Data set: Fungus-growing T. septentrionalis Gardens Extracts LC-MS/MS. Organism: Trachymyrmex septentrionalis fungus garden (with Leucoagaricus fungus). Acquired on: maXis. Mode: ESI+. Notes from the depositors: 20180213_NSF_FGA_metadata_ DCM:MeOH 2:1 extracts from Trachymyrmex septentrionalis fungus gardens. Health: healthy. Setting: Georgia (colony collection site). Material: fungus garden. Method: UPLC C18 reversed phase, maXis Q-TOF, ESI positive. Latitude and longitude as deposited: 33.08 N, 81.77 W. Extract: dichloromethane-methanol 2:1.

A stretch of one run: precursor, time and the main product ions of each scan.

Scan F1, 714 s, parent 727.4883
- 198.9757: 1
- 301.1525: 1
- 337.1290: 1
- 449.3672: 1
- 483.0113: 1
- 685.4398: 1
- 686.4580: 1
- 704.4772: 1
- 710.9412: 1
- 724.8636: 2
- 725.1736: 2
- 725.4135: 1
- 725.4641: 2
- 727.4864: 100

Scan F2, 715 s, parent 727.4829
- 133.9651: 1
- 328.0854: 1
- 377.3256: 1
- 642.3766: 1
- 685.4434: 1
- 686.4472: 2
- 696.4249: 1
- 724.8349: 1
- 725.1093: 1
- 725.1707: 2
- 725.2155: 1
- 725.5131: 3
- 725.8433: 1
- 727.4813: 100

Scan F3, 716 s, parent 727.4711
- 357.0483: 1
- 458.3412: 1
- 494.9316: 1
- 581.3745: 1
- 641.3604: 1
- 685.4291: 1
- 686.4323: 1
- 706.5153: 1
- 724.8107: 2
- 725.1493: 3
- 725.3636: 1
- 725.4579: 1
- 725.4868: 2
- 727.4701: 100

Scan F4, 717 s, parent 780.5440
- 166.0624: 16
- 184.0744: 100
- 185.0664: 33
- 342.9803: 16
- 433.3117: 19
- 502.3873: 12
- 597.4712: 12
- 600.4877: 14
- 603.9497: 14
- 696.4378: 12
- 715.5114: 16
- 723.5084: 15
- 734.4805: 16
- 778.4864: 16

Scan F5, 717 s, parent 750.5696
- 327.0701: 21
- 406.2824: 15
- 453.2073: 73
- 454.1679: 24
- 454.2116: 19
- 579.3436: 54
- 579.3951: 23
- 580.3535: 71
- 705.4563: 61
- 705.4968: 100
- 706.5062: 40
- 707.4315: 15
- 707.4816: 16
- 747.4960: 22

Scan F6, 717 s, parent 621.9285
- 289.9415: 16
- 290.9286: 11
- 353.9468: 9
- 393.9520: 9
- 413.9694: 12
- 455.9779: 11
- 457.9869: 9
- 475.9583: 10
- 477.9886: 11
- 495.9983: 9
- 539.9949: 100
- 540.9975: 9
- 557.9731: 12
- 558.0278: 18

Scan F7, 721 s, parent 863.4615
- 541.0530: 6
- 555.0049: 7
- 605.5559: 9
- 613.4895: 7
- 726.5392: 6
- 727.4835: 100
- 728.4749: 19
- 729.2840: 6
- 729.4140: 6
- 729.4779: 10
- 794.4875: 7
- 860.5436: 8
- 860.6522: 9
- 861.6708: 6

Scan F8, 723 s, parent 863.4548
- 148.9041: 9
- 437.1961: 7
- 493.3486: 11
- 556.2991: 7
- 706.4777: 7
- 716.5767: 7
- 727.4821: 100
- 728.4801: 37
- 729.4755: 16
- 735.4731: 7
- 744.2931: 7
- 793.6096: 7
- 860.6546: 11
- 860.6934: 8

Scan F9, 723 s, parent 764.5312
- 120.9689: 15
- 164.0087: 22
- 178.1661: 7
- 439.2216: 14
- 453.2210: 14
- 579.3660: 13
- 603.5359: 8
- 621.4854: 16
- 627.5305: 8
- 682.4286: 9
- 705.4940: 39
- 727.4833: 100
- 728.4882: 10
- 762.5015: 13

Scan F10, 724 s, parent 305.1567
- 161.0815: 11
- 204.9562: 6
- 303.1451: 6
- 305.1570: 100

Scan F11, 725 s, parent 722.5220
- 133.9576: 35
- 165.0040: 28
- 327.0765: 37
- 371.0010: 32
- 577.4715: 28
- 579.3825: 50
- 580.3496: 22
- 580.3875: 43
- 583.4895: 27
- 677.2704: 22
- 704.4983: 22
- 705.5424: 100
- 706.5368: 41
- 707.5269: 21

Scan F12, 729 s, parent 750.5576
- 135.0394: 7
- 289.9422: 5
- 344.0811: 6
- 453.2110: 14
- 454.2131: 5
- 579.3670: 31
- 580.3623: 19
- 581.3583: 5
- 589.5145: 5
- 693.6189: 6
- 705.4066: 8
- 705.4986: 100
- 706.4994: 24
- 707.5211: 8

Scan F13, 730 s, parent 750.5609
- 317.7029: 11
- 327.0808: 16
- 353.1931: 9
- 440.2263: 12
- 453.2161: 14
- 579.2720: 18
- 579.3513: 37
- 580.3691: 16
- 587.5339: 14
- 705.5008: 100
- 705.5743: 9
- 706.4976: 38
- 707.5104: 27
- 748.5106: 9

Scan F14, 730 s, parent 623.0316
- 186.9671: 6
- 247.9319: 6
- 331.9561: 12
- 332.9384: 6
- 393.9671: 21
- 413.9725: 17
- 415.9693: 16
- 455.9903: 27
- 475.9998: 22
- 477.9861: 29
- 540.0048: 79
- 541.0172: 11
- 558.0189: 15
- 623.0309: 100

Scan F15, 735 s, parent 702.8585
- 109.1087: 4
- 158.9634: 18
- 184.0754: 4
- 226.9507: 100
- 294.9388: 3
- 362.9211: 24
- 561.4803: 10
- 563.4894: 4
- 579.3578: 3
- 679.7247: 3

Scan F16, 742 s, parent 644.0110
- 115.9635: 22
- 238.9059: 10
- 251.1546: 12
- 268.9173: 11
- 276.9907: 13
- 297.9609: 12
- 324.8190: 10
- 337.8376: 11
- 386.7275: 13
- 454.6560: 10
- 458.1967: 12
- 491.0149: 10
- 620.9501: 10
- 644.0127: 100

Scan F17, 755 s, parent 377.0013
- 115.9598: 100
- 133.9693: 38
- 143.1026: 25
- 149.0605: 43
- 149.9871: 25
- 174.9032: 24
- 229.9295: 30
- 230.9019: 24
- 237.8028: 27
- 274.8259: 24
- 278.8461: 25
- 283.9943: 36
- 293.1393: 29
- 327.9855: 25

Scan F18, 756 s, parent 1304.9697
- 230.8919: 11
- 289.9293: 7
- 295.8643: 5
- 683.9458: 13
- 685.9412: 11
- 701.9647: 100
- 702.9619: 26
- 703.0078: 6
- 703.9538: 53
- 711.9604: 39
- 712.9515: 9
- 713.9465: 24
- 955.9121: 5
- 1304.9669: 36

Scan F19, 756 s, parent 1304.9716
- 230.8876: 6
- 248.9052: 7
- 622.0527: 8
- 683.9489: 18
- 685.9543: 7
- 701.9648: 100
- 702.9701: 15
- 703.9609: 39
- 704.9666: 6
- 711.9523: 30
- 713.9564: 20
- 851.9071: 5
- 1143.0659: 6
- 1304.9772: 29

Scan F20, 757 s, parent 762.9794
- 401.1016: 9
- 413.9733: 9
- 456.0007: 10
- 474.6940: 9
- 519.9993: 10
- 540.0047: 25
- 602.0295: 22
- 655.9697: 13
- 677.9631: 100
- 678.9668: 24
- 695.9833: 60
- 696.9765: 11
- 721.9600: 67
- 739.9615: 11

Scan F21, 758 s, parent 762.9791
- 230.8890: 9
- 413.9659: 10
- 502.0822: 8
- 540.0283: 9
- 582.0167: 15
- 602.0202: 28
- 675.9606: 19
- 677.9634: 100
- 678.9584: 20
- 695.9763: 58
- 701.9445: 10
- 721.9565: 78
- 722.9519: 13
- 739.9658: 23

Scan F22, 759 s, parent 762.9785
- 477.9987: 11
- 540.0179: 11
- 602.0143: 10
- 622.0237: 10
- 677.8674: 10
- 677.9605: 100
- 678.9595: 25
- 695.9763: 35
- 696.9682: 11
- 705.9906: 14
- 719.9594: 14
- 721.9621: 54
- 722.9559: 15
- 739.9639: 25

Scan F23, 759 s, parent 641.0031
- 154.1306: 23
- 230.8832: 25
- 236.8801: 24
- 248.8953: 25
- 266.9090: 29
- 289.9291: 23
- 298.8723: 25
- 382.3566: 32
- 392.7990: 24
- 431.7121: 24
- 468.4015: 46
- 520.0093: 24
- 531.6926: 33
- 602.0215: 100

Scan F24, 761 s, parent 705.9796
- 216.9200: 20
- 303.8344: 24
- 386.8082: 15
- 394.8079: 19
- 488.2253: 22
- 511.9445: 18
- 519.6693: 13
- 535.6926: 14
- 584.8072: 17
- 601.3544: 17
- 602.0208: 36
- 644.0122: 100
- 645.0186: 57
- 705.9731: 40

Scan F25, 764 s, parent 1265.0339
- 226.8913: 8
- 230.8875: 12
- 282.8800: 12
- 596.6335: 15
- 596.8694: 9
- 622.0425: 15
- 644.0099: 100
- 644.1136: 10
- 645.0087: 16
- 705.9635: 13
- 825.4629: 9
- 865.9119: 8
- 992.7516: 7
- 1014.2709: 8

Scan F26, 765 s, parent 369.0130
- 120.9776: 65
- 133.9671: 74
- 172.9563: 69
- 186.9038: 100
- 206.9530: 67
- 249.9977: 66
- 282.3202: 76
- 290.9873: 80
- 309.9925: 99
- 310.9860: 72
- 341.0818: 72
- 347.8750: 65
- 359.2488: 61
- 367.3701: 81

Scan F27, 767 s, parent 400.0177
- 115.9590: 100
- 116.9657: 10
- 117.9576: 16
- 133.9688: 28
- 157.9702: 9
- 168.0057: 10
- 229.9218: 12
- 269.9361: 10
- 274.9422: 9
- 277.9656: 10
- 291.9372: 9
- 353.9658: 9
- 373.9692: 12
- 395.9746: 9

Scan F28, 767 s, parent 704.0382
- 120.9748: 7
- 146.9844: 8
- 232.9263: 7
- 418.6887: 7
- 444.8257: 10
- 473.7210: 8
- 517.7638: 7
- 596.6100: 8
- 602.0209: 23
- 618.0021: 7
- 619.9521: 10
- 622.0341: 12
- 644.0141: 100
- 645.0155: 17

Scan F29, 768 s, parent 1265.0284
- 216.8545: 5
- 278.0981: 4
- 364.7907: 4
- 480.7479: 5
- 622.0245: 17
- 643.9374: 7
- 644.0137: 100
- 644.9991: 14
- 705.9695: 8
- 820.4875: 5
- 874.2562: 5
- 898.2134: 7
- 900.8146: 4
- 1089.4829: 5

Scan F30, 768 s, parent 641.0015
- 265.8801: 23
- 347.9698: 28
- 377.8919: 31
- 399.8294: 32
- 431.7150: 23
- 496.6679: 25
- 508.9200: 21
- 524.7495: 22
- 540.0201: 27
- 558.1609: 29
- 602.0169: 100
- 602.0720: 33
- 602.6678: 25
- 603.0287: 64

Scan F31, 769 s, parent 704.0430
- 230.8647: 12
- 282.8933: 13
- 363.7946: 13
- 405.8208: 12
- 523.7999: 13
- 552.6752: 12
- 565.0128: 11
- 588.0419: 16
- 602.0354: 20
- 615.7952: 17
- 622.0308: 35
- 644.0147: 100
- 645.0254: 18
- 659.3519: 17

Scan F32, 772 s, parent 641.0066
- 230.8862: 19
- 337.1778: 17
- 426.6565: 19
- 459.6813: 19
- 472.7930: 21
- 540.0187: 15
- 552.9923: 18
- 561.8795: 17
- 582.0140: 27
- 597.6570: 14
- 602.0256: 100
- 612.5097: 19
- 622.0337: 34
- 641.0101: 20

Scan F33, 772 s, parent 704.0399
- 191.9548: 8
- 318.7374: 7
- 426.6989: 6
- 450.8104: 9
- 474.8216: 7
- 568.7164: 7
- 575.9660: 7
- 581.9908: 6
- 602.0107: 6
- 603.0450: 6
- 622.0355: 19
- 644.0150: 100
- 645.0165: 21
- 694.9537: 9

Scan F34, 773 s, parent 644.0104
- 195.0529: 12
- 251.8837: 10
- 268.9225: 10
- 269.9328: 18
- 270.9798: 10
- 316.7885: 9
- 453.9939: 9
- 478.8583: 9
- 507.8305: 10
- 602.0170: 57
- 602.2334: 12
- 603.0206: 17
- 622.0298: 10
- 644.0146: 100

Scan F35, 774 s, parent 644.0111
- 131.9836: 8
- 168.0040: 9
- 311.1863: 10
- 322.2342: 8
- 328.7898: 11
- 368.7551: 9
- 390.7510: 12
- 419.9563: 8
- 466.1231: 11
- 538.0118: 9
- 579.9546: 8
- 602.0181: 88
- 603.0303: 13
- 644.0118: 100

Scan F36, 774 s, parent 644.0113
- 234.8608: 11
- 286.9162: 12
- 306.8706: 13
- 327.9983: 12
- 387.2442: 13
- 496.1281: 12
- 518.0125: 17
- 539.9891: 15
- 562.0118: 13
- 582.0247: 21
- 602.0230: 22
- 603.0161: 25
- 637.9682: 15
- 644.0106: 100

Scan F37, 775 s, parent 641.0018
- 445.6970: 10
- 457.9729: 13
- 462.4174: 13
- 482.9252: 9
- 519.9987: 16
- 534.6895: 12
- 537.7457: 11
- 601.9355: 10
- 601.9659: 10
- 602.0224: 100
- 603.0348: 13
- 622.0207: 13
- 637.9623: 10
- 641.0077: 11

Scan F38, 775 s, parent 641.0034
- 174.9031: 12
- 286.9825: 16
- 328.9914: 15
- 455.9924: 17
- 518.6844: 12
- 527.1117: 10
- 534.8440: 11
- 541.0215: 11
- 557.7147: 11
- 562.8884: 13
- 580.0554: 11
- 582.0203: 18
- 602.0228: 100
- 603.0410: 11

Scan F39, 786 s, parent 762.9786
- 140.0640: 13
- 540.0068: 34
- 602.0250: 41
- 603.0320: 16
- 622.0318: 15
- 675.9535: 13
- 677.8420: 12
- 677.9716: 100
- 678.9604: 14
- 695.9702: 34
- 696.9739: 18
- 721.9586: 56
- 723.9879: 14
- 739.9579: 14

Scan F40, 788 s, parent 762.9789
- 416.9531: 13
- 540.0202: 27
- 544.9562: 13
- 601.8770: 16
- 602.0289: 64
- 677.9654: 100
- 678.9670: 14
- 689.2738: 12
- 693.9569: 16
- 695.9725: 68
- 705.9926: 15
- 721.9538: 53
- 722.9478: 18
- 739.9617: 40

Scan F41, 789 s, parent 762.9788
- 430.8244: 10
- 520.0091: 11
- 539.9949: 10
- 602.0227: 51
- 675.9672: 16
- 677.9639: 100
- 678.9696: 18
- 695.9814: 35
- 701.9490: 14
- 721.9604: 26
- 722.9791: 10
- 723.9626: 10
- 739.9445: 17
- 739.9729: 16

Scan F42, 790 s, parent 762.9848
- 236.9036: 10
- 540.0013: 22
- 602.0302: 33
- 622.0282: 14
- 677.9718: 100
- 678.9604: 23
- 695.9714: 37
- 696.9744: 15
- 701.9436: 9
- 705.9872: 19
- 721.8964: 12
- 721.9590: 42
- 722.9575: 11
- 739.9572: 20

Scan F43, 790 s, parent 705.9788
- 351.9079: 10
- 418.8465: 9
- 433.9641: 11
- 482.7354: 17
- 517.9117: 12
- 542.0056: 12
- 552.6999: 12
- 561.7442: 9
- 582.0062: 12
- 602.0081: 19
- 622.0117: 19
- 644.0151: 100
- 645.0233: 30
- 705.9820: 77

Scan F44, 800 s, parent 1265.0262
- 227.9526: 6
- 506.9634: 6
- 543.7129: 7
- 590.3591: 5
- 622.0189: 12
- 644.0098: 100
- 644.3198: 5
- 645.0046: 15
- 646.0179: 7
- 692.9448: 6
- 1100.8479: 7
- 1112.4137: 8
- 1154.5031: 6
- 1160.8247: 7

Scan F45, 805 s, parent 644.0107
- 190.9691: 11
- 270.9157: 13
- 393.9666: 9
- 455.9925: 11
- 541.0001: 15
- 558.0360: 17
- 581.9924: 11
- 584.0261: 9
- 602.0204: 64
- 619.9595: 13
- 637.9614: 10
- 639.9233: 10
- 641.0169: 13
- 644.0108: 100

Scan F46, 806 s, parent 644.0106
- 140.0634: 13
- 260.9469: 13
- 324.8726: 13
- 371.9696: 12
- 435.9780: 10
- 455.9820: 22
- 501.9991: 12
- 518.0028: 12
- 582.0257: 17
- 584.0192: 11
- 602.0150: 47
- 603.0148: 18
- 639.9797: 12
- 644.0025: 100

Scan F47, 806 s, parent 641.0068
- 393.9821: 8
- 413.9349: 7
- 436.0052: 11
- 460.7458: 11
- 500.0152: 10
- 538.0160: 12
- 542.0221: 6
- 582.0206: 18
- 600.9785: 7
- 601.1815: 8
- 601.9106: 5
- 602.0244: 100
- 603.0256: 27
- 605.8568: 9

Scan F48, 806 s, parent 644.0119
- 120.9814: 15
- 145.0089: 14
- 228.9672: 10
- 371.9669: 16
- 476.9765: 9
- 477.9915: 10
- 540.0032: 24
- 542.7299: 13
- 602.0270: 92
- 603.0306: 15
- 606.0665: 10
- 619.9486: 17
- 637.9960: 13
- 644.0142: 100

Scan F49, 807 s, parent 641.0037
- 514.8462: 10
- 582.0152: 14
- 601.9754: 19
- 602.0331: 100
- 602.0959: 27
- 603.0212: 41
- 606.2753: 17
- 609.4729: 6
- 631.0082: 27
- 641.0089: 38

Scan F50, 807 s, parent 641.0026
- 480.9241: 9
- 483.7433: 10
- 513.7393: 13
- 518.0068: 5
- 539.9383: 5
- 540.0009: 14
- 581.1227: 5
- 582.0196: 13
- 598.9501: 5
- 600.2088: 6
- 601.9207: 10
- 602.0214: 100
- 603.0288: 13
- 637.9682: 8

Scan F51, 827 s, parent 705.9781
- 470.1745: 13
- 496.7040: 13
- 555.9554: 14
- 602.0245: 30
- 602.6388: 13
- 619.0430: 12
- 622.0240: 25
- 637.9161: 10
- 637.9529: 14
- 644.0135: 100
- 645.0233: 39
- 656.8269: 14
- 685.9651: 17
- 705.9779: 85

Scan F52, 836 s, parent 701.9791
- 283.8310: 12
- 433.7931: 8
- 459.0932: 12
- 477.2204: 9
- 502.0976: 13
- 520.0131: 19
- 558.0203: 8
- 601.9788: 9
- 602.0246: 39
- 623.0350: 9
- 644.0091: 100
- 645.0096: 26
- 659.9724: 19
- 685.9591: 9

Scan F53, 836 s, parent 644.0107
- 165.9427: 7
- 373.9755: 6
- 395.9543: 9
- 395.9832: 7
- 437.9917: 6
- 518.0110: 9
- 521.0242: 8
- 562.0514: 9
- 582.0250: 8
- 602.0212: 39
- 603.0270: 13
- 637.9619: 9
- 640.9583: 8
- 644.0130: 100

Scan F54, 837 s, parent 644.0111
- 269.9718: 11
- 307.9964: 13
- 312.8942: 16
- 337.0999: 11
- 390.0286: 14
- 477.9839: 14
- 518.0023: 12
- 518.0605: 13
- 521.9955: 12
- 582.0349: 18
- 602.0258: 80
- 603.0200: 23
- 641.5097: 15
- 644.0194: 100

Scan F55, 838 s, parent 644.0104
- 287.9622: 13
- 312.0463: 11
- 393.9603: 11
- 414.9627: 12
- 455.8646: 11
- 477.0186: 11
- 518.0051: 13
- 520.9938: 14
- 538.0068: 15
- 602.0215: 81
- 603.0370: 13
- 624.9524: 12
- 639.9708: 12
- 644.0172: 100

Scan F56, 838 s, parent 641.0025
- 300.9176: 11
- 327.8608: 10
- 351.9681: 9
- 381.0400: 11
- 393.9650: 12
- 468.9618: 9
- 518.1339: 8
- 540.0206: 14
- 565.0594: 9
- 582.0113: 11
- 602.0184: 100
- 603.0330: 24
- 637.9644: 11
- 638.0646: 13

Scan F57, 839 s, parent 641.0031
- 355.0005: 13
- 394.8489: 11
- 399.9047: 12
- 448.9741: 26
- 477.9814: 15
- 492.8322: 14
- 582.0187: 27
- 602.0270: 100
- 603.0189: 16
- 604.0135: 14
- 617.9540: 22
- 619.9719: 12
- 622.0217: 12
- 641.0015: 20

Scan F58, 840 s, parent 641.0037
- 118.9822: 5
- 290.0120: 6
- 311.9486: 6
- 455.9727: 4
- 520.9631: 7
- 540.0359: 4
- 597.0397: 5
- 600.0311: 5
- 602.0241: 100
- 603.0087: 6
- 604.0478: 5
- 604.0857: 7
- 622.0438: 8
- 622.6646: 4
